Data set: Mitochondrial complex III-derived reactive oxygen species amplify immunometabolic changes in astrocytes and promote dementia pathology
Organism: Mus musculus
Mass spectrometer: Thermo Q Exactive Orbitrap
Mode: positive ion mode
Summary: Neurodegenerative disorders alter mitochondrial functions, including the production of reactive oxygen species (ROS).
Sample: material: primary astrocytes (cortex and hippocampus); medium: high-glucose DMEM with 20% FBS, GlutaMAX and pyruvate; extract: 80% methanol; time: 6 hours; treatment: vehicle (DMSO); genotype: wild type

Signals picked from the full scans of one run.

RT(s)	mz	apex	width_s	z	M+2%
709	275.052	9.8e5	12	1	-
710	205.082	5.2e6	12	1	-
710	199.043	7.2e5	12	1	-
712	83.060	2.8e6	6	-	-
713	164.055	4.3e6	13	1	1
713	310.112	2.0e6	15	1	2
713	104.070	1.7e6	64	-	-
715	276.118	6.1e5	13	1	-
716	203.052	8.0e5	11	1	-
716	244.079	5.7e5	11	1	-
717	142.026	5.7e6	13	1	1
717	277.139	2.1e6	13	1	1
717	234.077	1.1e6	13	1	6
717	263.061	7.9e5	16	1	15
717	283.045	6.7e5	10	-	-
717	219.134	5.6e5	13	1	-
720	242.077	3.7e6	12	1	-
722	292.113	7.5e5	13	1	-
723	235.092	2.1e6	13	1	-
723	492.125	1.0e6	11	1	-
723	260.196	8.1e5	18	1	-
724	223.074	1.1e6	13	1	-
724	353.061	5.7e5	11	1	-
726	234.024	7.3e5	13	-	-
727	212.043	2.3e7	11	1	1
727	83.060	3.2e6	13	-	-
727	132.077	2.1e6	22	-	-
727	423.078	1.4e6	9	1	-
728	470.143	3.9e6	16	1	3
728	114.066	6.2e5	21	-	-
732	337.171	2.2e7	11	1	2
732	83.060	3.3e6	33	-	-
732	295.149	1.1e6	38	1	-
732	615.153	1.0e6	12	1	6
733	309.165	6.9e6	12	1	2
733	206.077	1.9e6	94	-	-
733	324.128	1.8e6	11	1	3
733	291.154	9.3e5	11	1	-
733	625.114	8.6e5	12	1	-
733	324.058	5.7e5	17	1	-
735	608.087	4.4e6	11	1	5
735	630.071	5.9e5	10	1	-
737	249.053	1.4e6	7	1	5
737	123.055	1.1e6	141	-	-
737	411.160	6.0e5	17	1	-
739	204.086	3.2e7	10	1	1
739	186.076	1.0e7	10	1	1
739	138.055	4.6e6	10	1	-
739	428.036	4.4e6	8	1	3
739	142.026	4.1e6	7	-	-
739	144.065	2.3e6	11	1	-
739	168.065	1.6e6	10	1	-
739	126.055	8.2e5	13	1	-
739	263.027	5.4e5	40	1	14
740	164.055	2.2e6	8	-	-
740	136.062	1.5e6	11	1	-
740	243.073	6.5e5	11	1	-
740	348.069	5.3e5	6	-	-
742	300.983	7.9e5	25	-	-
743	357.933	1.9e6	22	1	13
743	144.982	8.4e5	51	1	43
744	140.010	3.5e6	17	1	-
744	414.883	3.1e6	24	1	12
744	98.984	2.4e6	17	-	-
744	196.961	1.1e6	16	-	-
744	116.010	6.8e5	17	-	-
745	416.859	4.8e6	28	1	-
745	336.893	1.5e6	30	-	-
749	192.032	2.1e7	14	1	4
749	146.027	3.8e6	14	1	4
750	400.900	8.9e5	25	-	-
751	433.886	1.7e6	29	-	-
756	190.071	1.0e6	31	-	-
758	243.026	8.1e5	18	-	-
762	120.065	1.3e6	92	-	-
763	438.841	1.2e6	43	1	-
764	291.129	4.0e6	14	1	1
766	324.128	3.9e6	12	1	2
779	292.102	7.7e5	15	1	-
782	310.112	1.1e7	15	1	2
782	186.016	1.7e6	12	1	2
784	83.060	2.5e6	15	-	-
786	296.097	6.0e5	14	1	-
789	203.150	1.4e6	27	1	-
790	725.924	1.2e6	22	1	17
794	83.060	2.9e6	12	-	-
794	627.948	1.5e6	18	1	18
795	508.002	1.0e7	17	1	3
795	570.998	6.1e6	15	1	16
795	529.970	4.8e6	15	1	15
795	212.095	4.7e6	25	1	5
795	206.077	2.0e6	274	1	14
795	136.062	1.2e6	48	1	-
795	546.998	7.2e5	15	1	14
797	584.087	2.8e6	15	1	4
797	405.008	2.3e6	17	-	-
798	83.060	2.8e6	6	-	-
800	422.035	1.7e6	21	1	3
804	248.076	4.3e6	27	1	1
824	404.024	8.0e5	15	1	3
827	613.158	5.4e6	13	1	9
827	635.141	5.9e5	15	1	10
828	189.159	3.2e6	16	1	-
828	247.093	6.5e5	133	-	-
829	83.060	2.3e6	13	-	-
847	258.109	2.9e6	5	-	-
847	132.077	2.4e6	5	-	-
847	148.060	1.8e6	5	1	4
847	162.076	8.0e5	5	-	-
847	309.128	6.6e5	5	-	-
852	83.060	1.9e6	5	-	-
852	258.110	9.6e5	5	-	-
852	132.077	7.0e5	5	-	-
861	258.110	1.2e6	5	-	-
868	83.060	2.1e6	31	-	-
868	502.001	1.3e6	15	1	4
868	547.971	8.6e5	17	1	15
868	484.975	8.5e5	17	1	3
882	483.991	8.5e5	17	1	4
884	133.097	2.0e6	27	1	1
884	116.070	1.1e6	28	1	-
886	251.160	2.1e6	22	1	1
888	104.070	1.4e6	274	1	-
888	316.051	8.3e5	19	1	14
888	215.016	5.3e5	14	1	-
905	161.128	9.5e6	23	1	-
905	144.102	1.5e6	22	1	-
911	246.181	2.5e6	23	1	-
920	466.112	2.3e6	13	1	4
927	523.997	5.4e5	18	1	3
941	129.102	7.1e5	9	-	-
945	131.089	1.0e6	19	1	-
946	123.055	1.0e6	83	-	-
946	358.199	6.3e5	18	1	-
946	229.103	5.2e5	29	1	14
947	147.112	7.3e7	19	1	-
947	130.086	1.6e7	19	1	-
947	148.116	5.0e6	19	1	-
947	114.091	1.1e6	271	-	-
947	169.094	8.8e5	29	-	-
947	129.102	8.6e5	14	1	-
947	84.081	7.0e5	21	1	-
947	598.067	5.7e5	15	1	7
948	175.119	4.1e6	5	-	-
950	83.060	1.9e6	59	-	-
950	152.047	9.7e5	38	-	-
950	320.217	8.8e5	40	1	-
952	98.071	5.4e5	33	-	-
957	123.055	9.5e5	17	-	-
966	83.060	1.9e6	17	-	-
966	167.048	5.8e5	273	-	-
970	163.133	3.7e6	458	-	-
971	83.060	2.1e6	16	-	-
971	175.112	6.0e5	23	-	-
972	158.092	7.1e5	5	-	-
975	197.100	9.3e5	27	1	-
976	175.119	9.6e7	30	1	-
976	176.116	1.4e6	29	1	2
977	158.092	7.1e5	10	1	-
982	165.051	4.0e6	272	-	-
982	186.034	6.0e5	158	-	-
994	114.091	1.0e6	83	-	-
999	189.134	1.2e6	27	1	-
1011	152.047	9.0e5	73	-	-
1012	322.076	2.1e6	15	1	2
1013	344.058	1.2e6	14	1	2
